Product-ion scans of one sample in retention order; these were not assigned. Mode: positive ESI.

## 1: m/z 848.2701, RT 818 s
pic 281.0501 / 182; pic 355.0688 / 357; pic 356.0703 / 161; pic 371.1007 / 999; pic 372.1015 / 368; pic 373.0983 / 366; pic 429.0885 / 231; pic 445.1190 / 506; pic 446.1197 / 310; pic 447.1172 / 164

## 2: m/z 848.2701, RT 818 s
pic 73.0462 / 474; pic 207.0319 / 182; pic 223.0619 / 181; pic 266.9989 / 483; pic 281.0503 / 387; pic 341.0174 / 478; pic 342.0185 / 181; pic 355.0692 / 999; pic 356.0703 / 365; pic 357.0697 / 328

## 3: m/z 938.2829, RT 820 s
pic 237.0805 / 350; pic 281.0493 / 355; pic 355.0707 / 841; pic 371.1016 / 999; pic 372.1040 / 404; pic 373.0959 / 310; pic 429.0860 / 729; pic 430.0864 / 680; pic 431.0847 / 315; pic 445.1195 / 894

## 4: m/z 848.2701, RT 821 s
pic 281.0497 / 240; pic 297.0816 / 216; pic 355.0691 / 483; pic 356.0696 / 222; pic 371.1007 / 999; pic 372.0999 / 316; pic 373.0998 / 249; pic 429.0873 / 143; pic 445.1183 / 441; pic 446.1221 / 238

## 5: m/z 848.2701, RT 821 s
pic 73.0465 / 456; pic 147.0645 / 120; pic 266.9977 / 392; pic 281.0498 / 434; pic 282.0517 / 120; pic 341.0182 / 458; pic 342.0167 / 147; pic 355.0689 / 999; pic 356.0704 / 429; pic 357.0667 / 201

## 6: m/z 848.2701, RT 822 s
pic 221.0821 / 150; pic 281.0518 / 184; pic 355.0677 / 542; pic 356.0725 / 179; pic 371.1021 / 999; pic 372.1006 / 468; pic 373.1013 / 250; pic 429.0856 / 204; pic 445.1201 / 380; pic 446.1186 / 315

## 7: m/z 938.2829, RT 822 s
pic 69.0453 / 222; pic 221.0812 / 331; pic 355.0694 / 812; pic 356.0674 / 383; pic 371.1007 / 999; pic 372.1025 / 397; pic 429.0883 / 561; pic 445.1229 / 501; pic 447.1199 / 378; pic 503.1032 / 212

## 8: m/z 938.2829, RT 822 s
pic 73.0464 / 999; pic 207.0327 / 172; pic 221.0837 / 139; pic 237.0788 / 392; pic 266.9972 / 351; pic 281.0493 / 224; pic 282.0512 / 116; pic 341.0195 / 211; pic 342.0184 / 145; pic 355.0688 / 234

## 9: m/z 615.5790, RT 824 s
pic 85.1033 / 19; pic 117.0911 / 48; pic 134.0882 / 78; pic 351.1563 / 45; pic 383.3131 / 27; pic 421.2536 / 85; pic 513.3952 / 21; pic 615.5806 / 999

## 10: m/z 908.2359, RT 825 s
pic 281.0508 / 308; pic 297.0842 / 191; pic 355.0695 / 392; pic 371.1002 / 999; pic 372.1003 / 478; pic 429.0890 / 245; pic 445.1192 / 617; pic 446.1219 / 229; pic 447.1192 / 236; pic 519.1375 / 198

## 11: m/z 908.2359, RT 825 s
pic 73.0466 / 387; pic 223.0627 / 223; pic 281.0513 / 362; pic 297.0791 / 199; pic 341.0173 / 400; pic 343.0172 / 235; pic 355.0691 / 999; pic 356.0687 / 363; pic 357.0679 / 308; pic 371.0974 / 219

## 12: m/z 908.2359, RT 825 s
pic 73.0465 / 999; pic 147.0661 / 203; pic 207.0330 / 251; pic 266.9977 / 482; pic 267.9965 / 117; pic 281.0500 / 525; pic 282.0515 / 106; pic 341.0163 / 124; pic 342.0155 / 117; pic 355.0699 / 112

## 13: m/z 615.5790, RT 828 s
pic 55.0544 / 150; pic 58.0731 / 190; pic 203.1064 / 60; pic 279.1282 / 159; pic 446.2687 / 98; pic 514.3370 / 24; pic 615.5826 / 999

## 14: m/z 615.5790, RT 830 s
pic 133.0876 / 40; pic 195.1163 / 145; pic 255.1161 / 9; pic 277.1462 / 31; pic 372.2096 / 57; pic 548.2781 / 61; pic 599.4290 / 97; pic 615.5801 / 999

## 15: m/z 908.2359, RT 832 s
pic 73.0467 / 405; pic 207.0333 / 196; pic 281.0540 / 330; pic 283.2641 / 167; pic 341.0156 / 278; pic 342.0179 / 196; pic 355.0698 / 999; pic 356.0704 / 360; pic 357.0673 / 428; pic 371.1008 / 196

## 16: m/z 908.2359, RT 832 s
pic 73.0462 / 930; pic 74.0491 / 323; pic 147.0665 / 332; pic 207.0318 / 583; pic 208.0329 / 257; pic 266.9980 / 999; pic 281.0502 / 762; pic 341.0138 / 862; pic 355.0691 / 268; pic 356.0768 / 348

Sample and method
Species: Tunicata
Mass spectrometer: 6545 Q-TOF LC/MS
Preparation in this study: Tunicate extracts, some SPE fractions, analysed on an Agilent 6545 Q-TOF LC/MS.
Method: Agilent 6545 Q-TOF LC/MS
Material: tunicate
Title: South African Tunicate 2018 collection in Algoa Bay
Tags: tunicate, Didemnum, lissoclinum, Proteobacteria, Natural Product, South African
